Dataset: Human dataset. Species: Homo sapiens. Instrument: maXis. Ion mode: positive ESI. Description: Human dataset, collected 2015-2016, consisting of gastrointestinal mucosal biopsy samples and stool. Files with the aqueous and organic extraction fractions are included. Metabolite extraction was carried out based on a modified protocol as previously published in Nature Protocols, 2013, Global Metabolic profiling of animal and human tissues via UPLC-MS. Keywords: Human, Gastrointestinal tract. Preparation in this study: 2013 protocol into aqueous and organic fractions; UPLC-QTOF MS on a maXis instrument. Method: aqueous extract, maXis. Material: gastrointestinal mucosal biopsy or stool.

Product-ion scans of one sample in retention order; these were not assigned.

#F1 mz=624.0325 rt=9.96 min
- ++++, > 50 %: 622.029
- ++, 5–20 %: 477.987, 540.004
- +, ≤ 5 %: 393.968, 558.016

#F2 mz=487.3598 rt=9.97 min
- ++++, > 50 %: 487.360
- ++, 5–20 %: 142.981, 179.075, 203.052, 209.010, 224.977, 276.787, 302.975, 321.242, 323.150, 350.333, 364.690, 365.248, 370.054, 389.765, 442.806, 471.207, 485.245

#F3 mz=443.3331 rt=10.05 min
- ++++, > 50 %: 443.331
- ++, 5–20 %: 109.104, 136.063, 136.920, 189.010, 247.089, 268.822, 275.116, 275.977, 276.721, 277.098, 335.209, 352.091, 357.220, 369.805, 382.310, 404.172, 415.909

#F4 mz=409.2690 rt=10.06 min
- ++++, > 50 %: 113.000, 169.026
- ++, 5–20 %: 94.990, 112.967, 113.958, 114.868, 115.006, 121.033, 125.132, 138.983, 149.011, 162.906, 184.084, 215.978, 267.943, 280.217, 355.190, 370.720

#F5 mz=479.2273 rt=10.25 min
- ++++, > 50 %: 479.228
- +, ≤ 5 %: 153.983, 163.006, 166.125, 166.946, 175.022, 189.099, 215.914, 249.834, 251.994, 286.121, 315.167, 338.222, 367.085, 387.066, 409.107, 415.139, 477.352

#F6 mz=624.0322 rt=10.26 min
- ++++, > 50 %: 622.029
- ++, 5–20 %: 477.989, 540.005
- +, ≤ 5 %: 393.970, 475.993, 558.016

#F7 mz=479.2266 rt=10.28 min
- ++++, > 50 %: 479.227
- ++, 5–20 %: 134.957, 169.027, 295.090, 379.156
- +, ≤ 5 %: 104.018, 128.965, 128.983, 144.079, 152.983, 162.889, 185.013, 217.928, 248.087, 254.963, 297.005, 349.170, 417.017

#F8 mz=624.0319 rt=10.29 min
- ++++, > 50 %: 622.029
- ++, 5–20 %: 477.988, 540.005
- +, ≤ 5 %: 475.992, 558.016

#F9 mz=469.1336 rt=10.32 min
- ++++, > 50 %: 469.135
- ++, 5–20 %: 101.061, 134.984, 214.913, 219.080, 224.947, 231.036, 233.891, 265.253, 287.181, 296.983, 317.847, 329.016, 333.283, 339.283, 393.387, 435.192, 467.273

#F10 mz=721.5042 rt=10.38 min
- ++++, > 50 %: 721.508
- ++, 5–20 %: 87.962, 120.079, 156.960, 159.096, 170.068, 175.094, 184.074, 244.954, 268.161, 286.763, 299.095, 319.689, 330.119, 347.901, 386.777, 451.781, 519.492

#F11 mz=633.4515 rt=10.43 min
- ++++, > 50 %: 633.451
- ++, 5–20 %: 184.082, 195.066, 233.142, 278.878, 281.746, 303.190, 310.877, 318.762, 328.885, 342.181, 387.903, 424.175, 464.978, 477.665, 501.252, 573.156, 615.118

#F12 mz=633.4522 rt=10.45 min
- ++++, > 50 %: 633.456
- ++, 5–20 %: 109.105, 151.143, 286.208, 297.201, 310.319, 312.870, 338.196, 355.179, 378.124, 401.217, 451.815, 518.179, 541.133, 552.895, 574.251, 589.142, 627.515

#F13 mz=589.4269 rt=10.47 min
- ++++, > 50 %: 589.426
- ++, 5–20 %: 325.878, 393.321, 480.236
- +, ≤ 5 %: 133.924, 165.102, 169.102, 205.049, 240.951, 247.211, 294.015, 318.933, 325.172, 418.943, 460.829, 473.239, 490.236, 587.502

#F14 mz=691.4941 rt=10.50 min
- ++++, > 50 %: 691.495
- ++, 5–20 %: 184.073
- +, ≤ 5 %: 125.094, 133.929, 138.087, 150.947, 164.930, 258.146, 337.202, 346.841, 370.922, 398.871, 502.333, 504.881, 569.241, 577.299, 630.690, 689.289

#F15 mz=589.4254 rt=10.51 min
- ++++, > 50 %: 589.427
- ++, 5–20 %: 124.936, 136.056, 136.081, 194.974, 211.084, 250.859, 285.902, 290.934, 331.214, 338.112, 369.878, 397.931, 438.970, 457.133, 537.744, 558.019, 568.947

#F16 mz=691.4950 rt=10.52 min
- ++++, > 50 %: 691.495
- ++, 5–20 %: 184.073
- +, ≤ 5 %: 50.081, 115.089, 129.099, 254.147, 266.184, 368.236, 411.280, 426.934, 454.243, 493.741, 504.358, 504.461, 510.214, 539.571, 539.999, 629.338

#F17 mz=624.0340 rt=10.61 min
- ++++, > 50 %: 622.029
- ++, 5–20 %: 477.988, 540.005
- +, ≤ 5 %: 393.970, 558.017

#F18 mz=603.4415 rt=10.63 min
- ++++, > 50 %: 603.441
- +, ≤ 5 %: 93.067, 107.090, 112.988, 166.084, 253.112, 267.280, 277.181, 296.878, 328.247, 349.233, 378.328, 404.260, 456.693, 473.153, 504.197, 546.631, 600.461

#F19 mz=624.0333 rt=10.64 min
- ++++, > 50 %: 622.029
- ++, 5–20 %: 477.988, 540.005
- +, ≤ 5 %: 393.968, 455.986, 475.993, 558.016

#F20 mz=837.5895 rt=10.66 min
- ++++, > 50 %: 837.591
- ++, 5–20 %: 120.077, 137.819, 169.195, 184.071, 277.220, 327.653, 338.156, 423.843, 509.222, 575.495, 654.542
- +, ≤ 5 %: 246.952, 298.229, 422.094, 441.318, 442.178, 655.567

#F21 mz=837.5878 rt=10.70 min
- ++++, > 50 %: 837.587
- +++, 20–50 %: 184.073
- ++, 5–20 %: 66.031, 129.104, 129.128, 130.101, 153.067, 259.153, 260.916, 385.289, 510.283, 567.204, 568.829, 571.325, 577.519, 636.635, 651.532, 693.847

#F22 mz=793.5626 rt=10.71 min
- ++++, > 50 %: 793.564
- ++, 5–20 %: 184.073
- +, ≤ 5 %: 125.000, 126.969, 129.102, 169.195, 173.098, 185.067, 196.086, 211.113, 247.096, 330.213, 387.046, 387.199, 421.230, 434.699, 450.236, 733.016

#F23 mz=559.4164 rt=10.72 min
- ++++, > 50 %: 559.416
- +, ≤ 5 %: 115.079, 120.079, 152.056, 166.987, 173.132, 179.062, 216.133, 227.069, 248.958, 282.989, 305.986, 307.800, 309.186, 311.010, 343.020, 345.022, 392.230

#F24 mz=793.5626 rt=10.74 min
- ++++, > 50 %: 793.562
- ++, 5–20 %: 184.073
- +, ≤ 5 %: 110.106, 125.074, 154.057, 159.095, 168.031, 220.143, 226.105, 276.136, 332.779, 385.179, 439.191, 509.205, 526.018, 581.491, 605.541, 695.409

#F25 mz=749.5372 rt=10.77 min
- ++++, > 50 %: 749.535
- ++, 5–20 %: 184.072, 605.546, 606.559
- +, ≤ 5 %: 121.083, 131.091, 156.067, 164.010, 199.031, 308.306, 346.997, 361.276, 421.188, 423.222, 562.061, 562.824, 653.969, 706.846

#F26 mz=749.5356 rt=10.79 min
- ++++, > 50 %: 749.535
- ++, 5–20 %: 184.073, 605.554
- +, ≤ 5 %: 107.083, 110.069, 203.183, 265.255, 309.314, 349.244, 361.269, 363.711, 503.912, 555.276, 561.882, 606.548, 606.673, 607.552, 737.775

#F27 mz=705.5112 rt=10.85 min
- ++++, > 50 %: 705.509
- ++, 5–20 %: 184.072
- +, ≤ 5 %: 158.979, 177.022, 177.115, 184.149, 233.017, 293.116, 303.224, 318.982, 354.891, 374.795, 401.229, 550.267, 622.012, 643.999, 647.044, 702.967

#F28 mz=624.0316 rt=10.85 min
- ++++, > 50 %: 622.029
- ++, 5–20 %: 540.005
- +, ≤ 5 %: 393.968, 475.993, 477.988, 558.014

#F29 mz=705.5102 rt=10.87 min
- ++++, > 50 %: 705.510
- ++, 5–20 %: 184.073
- +, ≤ 5 %: 133.088, 155.016, 168.150, 252.092, 257.243, 339.295, 341.303, 373.240, 391.836, 507.242, 518.903, 521.436, 543.086, 591.150, 602.587, 700.613

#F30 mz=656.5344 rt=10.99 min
- ++++, > 50 %: 169.196, 301.276
- +++, 20–50 %: 103.040, 111.121, 133.087, 135.100, 173.116, 193.143, 213.224, 221.142, 233.171, 257.248, 279.184, 297.114, 326.348, 424.888, 448.372, 656.535

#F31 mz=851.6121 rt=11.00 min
- ++++, > 50 %: 851.612
- +, ≤ 5 %: 131.122, 154.002, 173.095, 184.074, 187.072, 187.108, 211.149, 229.118, 230.118, 254.159, 257.250, 287.285, 341.270, 423.708, 453.786, 506.535, 546.069

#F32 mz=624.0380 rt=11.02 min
- ++++, > 50 %: 622.035
- ++, 5–20 %: 477.993, 540.010
- +, ≤ 5 %: 475.998, 558.021

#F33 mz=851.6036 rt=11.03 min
- ++++, > 50 %: 851.604
- +, ≤ 5 %: 113.066, 130.065, 169.100, 183.120, 202.122, 212.107, 257.245, 306.978, 340.188, 439.232, 457.269, 548.654, 637.949, 652.369, 758.320, 840.169, 848.932

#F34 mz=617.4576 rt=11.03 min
- ++++, > 50 %: 617.458
- ++, 5–20 %: 475.995, 540.004, 558.013
- +, ≤ 5 %: 287.943, 331.955, 339.167, 349.952, 351.956, 353.954, 393.970, 395.969, 413.975, 415.978, 455.991, 477.987, 494.007, 602.030

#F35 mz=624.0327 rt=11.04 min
- ++++, > 50 %: 622.028
- ++, 5–20 %: 477.988, 540.005
- +, ≤ 5 %: 475.992, 558.015

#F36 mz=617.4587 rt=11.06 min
- ++++, > 50 %: 617.459
- ++, 5–20 %: 540.003
- +, ≤ 5 %: 125.992, 168.002, 269.932, 287.941, 289.939, 290.927, 309.951, 333.950, 351.956, 393.967, 413.975, 415.974, 457.986, 475.994, 477.988, 558.018

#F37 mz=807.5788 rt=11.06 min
- ++++, > 50 %: 184.072, 807.578
- +, ≤ 5 %: 120.083, 126.899, 146.981, 169.027, 175.129, 185.078, 213.217, 233.050, 375.130, 433.155, 480.737, 509.703, 623.504, 625.517, 747.503, 763.441

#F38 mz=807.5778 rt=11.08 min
- ++++, > 50 %: 807.578
- +++, 20–50 %: 184.072
- +, ≤ 5 %: 45.990, 65.897, 146.829, 167.059, 169.200, 174.130, 185.077, 228.169, 230.122, 231.091, 382.174, 427.091, 450.266, 454.154, 498.119, 541.619

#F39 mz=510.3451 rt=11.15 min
- ++++, > 50 %: 510.343
- ++, 5–20 %: 113.138, 133.089, 147.116, 158.968, 169.197, 171.000, 219.065, 230.149, 245.069, 276.810, 287.262, 290.164, 307.866, 333.193, 345.044, 375.203, 477.274

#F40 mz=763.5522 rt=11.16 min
- ++++, > 50 %: 184.073, 763.552
- ++, 5–20 %: 185.076
- +, ≤ 5 %: 186.078, 760.586, 761.580

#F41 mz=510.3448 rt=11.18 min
- ++++, > 50 %: 510.342
- ++, 5–20 %: 96.044, 133.088, 169.195, 188.004, 188.097, 220.922, 229.086, 245.137, 248.031, 286.989, 289.165, 331.185, 342.825, 377.207, 455.753, 474.135, 482.835

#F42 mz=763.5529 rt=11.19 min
- ++++, > 50 %: 184.073, 763.552
- ++, 5–20 %: 185.076
- +, ≤ 5 %: 124.999, 186.078, 760.583, 761.579

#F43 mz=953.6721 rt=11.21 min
- ++++, > 50 %: 953.674
- ++, 5–20 %: 101.069, 116.053, 120.082, 144.894, 159.087, 181.102, 267.104, 307.751, 323.861, 401.137, 439.324, 506.754, 554.953, 589.445, 624.560, 675.591, 729.296

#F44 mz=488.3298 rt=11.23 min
- ++++, > 50 %: 488.330
- +++, 20–50 %: 133.086, 377.211
- ++, 5–20 %: 123.130, 169.193, 208.031, 223.162, 235.890, 273.169, 305.892, 313.205, 314.141, 316.964, 331.192, 386.691, 443.091, 445.818, 477.261

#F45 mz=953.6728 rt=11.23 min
- ++++, > 50 %: 953.675
- ++, 5–20 %: 346.205, 402.101, 476.275, 631.999
- +, ≤ 5 %: 90.974, 169.074, 186.128, 201.100, 243.117, 307.096, 347.185, 412.317, 541.383, 573.290, 636.329, 803.655, 950.410

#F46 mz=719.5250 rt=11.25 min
- ++++, > 50 %: 719.525
- +, ≤ 5 %: 91.055, 119.088, 165.091, 184.071, 184.953, 284.301, 302.143, 321.233, 343.289, 403.286, 457.026, 467.202, 492.042, 579.531, 691.111, 714.742, 717.936

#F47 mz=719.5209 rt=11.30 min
- ++++, > 50 %: 719.521
- +, ≤ 5 %: 177.109, 184.073, 617.270, 673.067

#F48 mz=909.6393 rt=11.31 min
- ++++, > 50 %: 909.640
- +, ≤ 5 %: 129.101, 185.170, 201.124, 208.913, 215.142, 257.250, 297.106, 351.206, 386.754, 388.128, 521.071, 578.012, 581.249, 638.317, 827.107, 873.784, 880.660

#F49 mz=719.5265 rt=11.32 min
- ++++, > 50 %: 719.526
- +, ≤ 5 %: 184.073

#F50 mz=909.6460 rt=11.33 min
- ++++, > 50 %: 909.647
- +, ≤ 5 %: 133.088, 160.106, 197.128, 241.122, 257.248, 283.020, 284.164, 305.983, 308.013, 391.805, 414.196, 497.255, 519.255, 612.730, 634.726, 781.484, 907.831

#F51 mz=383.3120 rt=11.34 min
- ++++, > 50 %: 383.310
- ++, 5–20 %: 51.939, 95.086, 160.003, 177.130, 194.032, 214.261, 217.201, 236.996, 295.196, 296.218, 313.203, 321.857, 322.303, 323.221, 331.219, 339.237, 349.348

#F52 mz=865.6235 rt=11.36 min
- ++++, > 50 %: 865.622
- +, ≤ 5 %: 120.079, 133.109, 184.079, 202.120, 258.252, 260.128, 302.277, 313.163, 331.182, 350.206, 471.220, 475.300, 568.979, 692.239, 708.874, 861.712, 862.660

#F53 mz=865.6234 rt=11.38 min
- ++++, > 50 %: 865.623
- +, ≤ 5 %: 117.091, 159.092, 161.119, 198.065, 259.142, 307.104, 363.168, 415.291, 451.361, 456.697, 473.276, 475.294, 499.208, 499.275, 539.333, 832.229, 861.765

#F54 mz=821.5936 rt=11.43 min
- ++++, > 50 %: 821.593
- +, ≤ 5 %: 116.081, 117.087, 129.102, 152.122, 173.138, 184.073, 244.000, 257.253, 271.145, 305.093, 313.201, 352.170, 424.249, 483.163, 489.233, 519.256, 556.640

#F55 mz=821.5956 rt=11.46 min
- ++++, > 50 %: 821.594
- +, ≤ 5 %: 129.101, 130.067, 136.060, 159.092, 170.195, 174.094, 184.071, 186.115, 445.109, 519.260, 527.168, 529.850, 594.209, 681.198, 724.993, 741.906, 752.442

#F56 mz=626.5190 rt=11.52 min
- ++++, > 50 %: 623.031, 624.033
- ++, 5–20 %: 169.195, 213.220, 301.272, 331.948, 394.984, 456.988, 475.994, 476.989, 541.003, 542.014, 558.014, 559.019, 622.028
- +, ≤ 5 %: 285.963, 351.955, 478.984

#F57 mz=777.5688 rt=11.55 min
- ++++, > 50 %: 777.569
- ++, 5–20 %: 184.071
- +, ≤ 5 %: 102.073, 108.092, 110.101, 146.983, 186.077, 227.186, 260.978, 305.232, 316.110, 341.296, 387.284, 389.311, 420.234, 497.290, 633.455, 634.856

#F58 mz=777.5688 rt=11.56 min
- ++++, > 50 %: 777.569
- +, ≤ 5 %: 54.922, 98.992, 184.073, 227.932, 282.996, 313.258, 314.152, 389.295, 423.955, 497.260, 520.263, 590.369, 597.487, 598.583, 721.471, 774.898, 775.613

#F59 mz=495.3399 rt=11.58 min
- ++++, > 50 %: 495.340
- ++, 5–20 %: 102.068, 113.128, 133.088, 133.109, 142.991, 144.077, 165.025, 177.113, 254.208, 268.954, 280.867, 333.189, 334.202, 377.208, 393.207, 406.719, 433.292

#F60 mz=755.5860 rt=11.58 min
- ++++, > 50 %: 184.073
- ++, 5–20 %: 169.195, 177.111, 213.221, 221.137, 257.248, 301.273
- +, ≤ 5 %: 124.999, 127.150, 133.088, 170.197, 185.075, 279.181, 361.270, 362.280, 363.287, 613.548, 698.488
